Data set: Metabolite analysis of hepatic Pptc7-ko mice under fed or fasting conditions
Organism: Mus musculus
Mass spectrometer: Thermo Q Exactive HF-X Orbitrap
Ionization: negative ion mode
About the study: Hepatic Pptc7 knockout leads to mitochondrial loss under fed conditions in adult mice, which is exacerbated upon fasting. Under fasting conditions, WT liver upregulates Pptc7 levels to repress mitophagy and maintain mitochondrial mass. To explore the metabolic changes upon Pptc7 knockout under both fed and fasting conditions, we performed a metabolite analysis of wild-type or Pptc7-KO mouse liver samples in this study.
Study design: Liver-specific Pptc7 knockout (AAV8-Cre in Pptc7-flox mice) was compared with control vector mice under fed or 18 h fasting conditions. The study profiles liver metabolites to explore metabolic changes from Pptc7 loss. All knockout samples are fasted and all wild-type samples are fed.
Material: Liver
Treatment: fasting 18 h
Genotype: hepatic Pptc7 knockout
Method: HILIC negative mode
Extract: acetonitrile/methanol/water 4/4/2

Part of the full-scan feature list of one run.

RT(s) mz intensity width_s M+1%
626 130.0863 9.8e5 2 -
627 320.0918 5.0e6 4 10
627 404.1042 1.8e6 11 14
627 91.0291 1.0e6 2 -
627 347.1027 7.2e5 5 -
627 189.0761 9.6e5 4 11
628 212.0646 2.2e6 4 -
628 283.1133 1.3e6 4 10
629 154.9648 1.1e6 3 -
629 112.0506 2.8e6 9 4
629 304.0272 1.6e6 5 9
629 237.9498 1.4e6 23 -
629 309.0938 6.8e5 4 -
629 295.0966 6.2e5 4 -
630 207.0139 2.6e6 6 8
630 236.9526 1.8e6 23 -
630 152.9854 7.8e5 4 -
630 165.0185 1.1e6 3 -
631 208.9339 5.0e6 22 -
631 233.9237 2.3e6 22 -
631 100.0756 1.4e6 2 -
631 198.0401 6.7e5 4 -
631 209.9335 6.4e5 22 -
631 517.9760 6.3e5 3 -
632 287.9814 4.4e6 4 14
632 336.8983 2.0e6 25 23
632 210.0375 1.7e6 4 -
632 116.0244 1.3e6 13 -
632 91.0291 1.2e6 6 -
632 439.9985 1.1e6 3 19
632 216.9438 1.0e6 3 -
632 273.0337 9.0e5 4 -
632 108.0112 8.9e5 2 -
632 199.0217 8.4e5 3 -
632 74.0317 6.7e5 7 -
632 201.9961 6.4e5 6 -
633 414.5461 1.7e6 3 33
633 117.0991 1.4e6 5 -
633 266.0335 6.9e5 4 -
634 146.0449 3.0e6 5 7
634 100.0757 2.5e6 3 7
634 189.0532 1.4e6 4 -
634 382.0995 1.3e6 5 14
634 808.1192 1.0e6 4 36
634 171.0767 8.3e5 6 -
634 111.9462 8.0e5 3 -
634 126.0550 7.8e5 4 -
634 432.5762 6.4e5 3 -
634 249.0546 4.0e6 5 10
634 134.8936 3.8e6 3 -
634 518.0989 1.3e6 3 34
634 99.0441 6.5e5 8 -
635 192.0505 9.1e5 6 -
635 72.9920 6.1e5 30 -
635 231.0981 2.2e6 5 -
635 150.0333 2.2e6 4 -
635 143.0340 2.0e6 4 -
635 457.1694 1.7e6 3 23
635 291.0767 1.5e6 4 -
635 168.9803 1.4e6 6 -
635 433.5382 1.1e6 4 -
635 215.0321 9.7e5 4 -
636 242.0513 1.7e6 3 -
636 337.1007 1.7e6 4 9
636 169.0069 1.6e6 4 -
636 265.0191 1.3e6 4 -
636 517.2082 1.2e6 3 -
636 346.1076 1.1e6 3 -
636 260.9705 6.7e5 5 -
636 224.0406 6.0e5 4 -
636 310.1017 3.3e6 4 12
636 130.0500 3.2e6 4 -
636 190.0147 1.4e6 4 -
636 203.9996 1.1e6 4 -
637 133.0132 4.7e6 7 6
637 119.9751 1.3e6 4 -
637 113.0234 1.1e6 8 -
637 305.0443 8.9e5 6 -
637 335.0787 6.3e5 3 -
637 109.0108 6.2e5 5 -
637 281.9774 3.2e6 5 -
637 79.9563 3.1e6 3 -
637 270.1093 2.9e6 5 13
637 321.0488 1.3e6 4 -
637 232.0822 1.1e6 4 -
637 91.0291 1.1e6 3 -
637 580.0460 1.0e6 4 -
637 244.1298 9.2e5 4 -
637 207.9370 7.9e5 4 -
637 577.2469 6.0e5 3 -
638 84.9501 4.8e6 13 -
638 560.0808 2.6e6 4 23
638 388.0451 2.3e6 3 16
638 481.0496 1.9e6 3 -
638 87.0077 1.8e6 6 -
638 191.0189 1.5e6 5 -
638 392.5649 1.5e6 3 -
638 358.0966 1.2e6 3 -
638 287.8035 1.2e6 5 -
638 226.1192 1.0e6 4 -
638 348.0866 9.8e5 4 -
638 165.0396 8.1e5 4 -
638 137.9857 7.6e5 4 -
638 213.0068 6.3e5 2 -
639 103.0390 5.7e6 6 5
639 116.0343 5.2e6 4 -
639 251.0032 4.7e6 3 -
639 85.0285 4.3e6 4 -
639 207.0140 3.2e6 4 -
639 152.9854 3.1e6 4 -
639 195.9051 1.9e6 3 -
639 75.0077 1.5e6 4 -
639 202.9775 1.5e6 3 -
639 328.9807 1.2e6 3 -
639 250.0069 1.2e6 3 -
639 246.9546 9.4e5 3 -
639 163.0239 8.4e5 7 -
639 272.8827 8.2e5 3 -
639 152.0013 7.3e5 6 -
639 175.0603 7.2e5 6 -
639 288.4320 7.0e5 4 -
639 111.0077 6.6e5 4 -
639 196.9024 6.3e5 3 -
639 114.9353 6.1e5 4 -
639 192.9107 6.1e5 3 -
639 273.0378 5.5e6 4 9
639 684.0509 4.6e6 2 30
639 628.0560 4.4e6 3 16
639 389.5157 3.5e6 2 28
639 166.0171 1.6e6 8 -
639 425.5684 1.6e6 3 28
639 310.9013 9.5e5 3 -
639 292.8910 9.4e5 3 -
639 563.0676 8.6e5 3 -
639 207.0503 8.3e5 3 -
639 245.0773 8.2e5 4 -
639 494.0463 7.6e5 3 -
639 111.0189 7.0e5 5 -
639 605.1085 6.2e5 3 -
639 595.2032 5.9e5 2 -
640 205.0711 4.9e6 4 8
640 138.9697 4.4e6 3 -
640 406.0012 2.8e6 3 25
640 177.0395 2.1e6 4 -
640 190.0349 1.5e6 6 -
640 350.5272 1.2e6 3 -
640 289.1047 9.5e5 4 -
640 154.0137 8.5e5 5 -
640 124.9999 8.3e5 3 -
640 443.1252 7.1e5 3 -
640 557.0792 6.5e5 4 -
640 110.0237 6.2e5 6 -
640 136.9902 2.4e6 13 -
640 172.0243 1.1e6 5 -
640 420.5491 1.0e6 3 -
640 101.0597 7.5e5 5 -
640 378.0860 7.4e5 3 -
641 366.0430 2.0e6 6 16
641 262.0931 3.2e6 4 14
641 357.1036 1.9e6 7 -
641 260.0881 1.3e6 4 -
641 286.0932 9.6e5 3 -
641 135.0552 5.9e5 4 -
641 102.0186 5.8e5 124 -
642 254.0778 4.8e6 5 10
642 228.0985 3.7e6 4 -
642 635.1424 2.9e6 5 -
642 210.0877 2.8e6 5 10
642 306.4311 1.9e6 3 -
642 177.0330 1.2e6 5 -
642 468.1286 1.0e6 6 -
642 410.0499 8.8e5 6 -
642 242.0777 7.6e5 4 -
642 431.0905 7.5e5 6 -
642 153.0661 7.4e5 5 -
642 349.0886 6.4e5 4 -
642 146.0581 4.1e6 4 -
642 74.0236 2.4e6 7 -
642 160.0064 2.4e6 4 -
642 143.0452 2.2e6 5 -
642 344.0319 1.2e6 6 -
642 129.0376 1.1e6 5 -
642 109.0396 8.6e5 4 -
642 197.0559 6.9e5 5 -
642 179.0453 6.7e5 6 -
642 86.0235 5.9e5 3 -
643 101.0710 2.9e6 4 -
643 237.0360 1.9e6 5 -
643 304.7651 1.1e6 4 -
643 307.3959 1.1e6 5 -
643 84.0444 8.9e5 5 -
643 125.0346 7.0e5 4 -
643 99.0552 6.0e5 4 -
643 227.0643 3.6e6 6 10
643 291.1313 1.9e6 4 -
643 241.0491 9.3e5 5 -
643 305.7957 8.8e5 5 -
643 82.0287 6.1e5 6 -
643 306.3620 6.1e5 4 -
644 313.1128 2.2e6 4 -
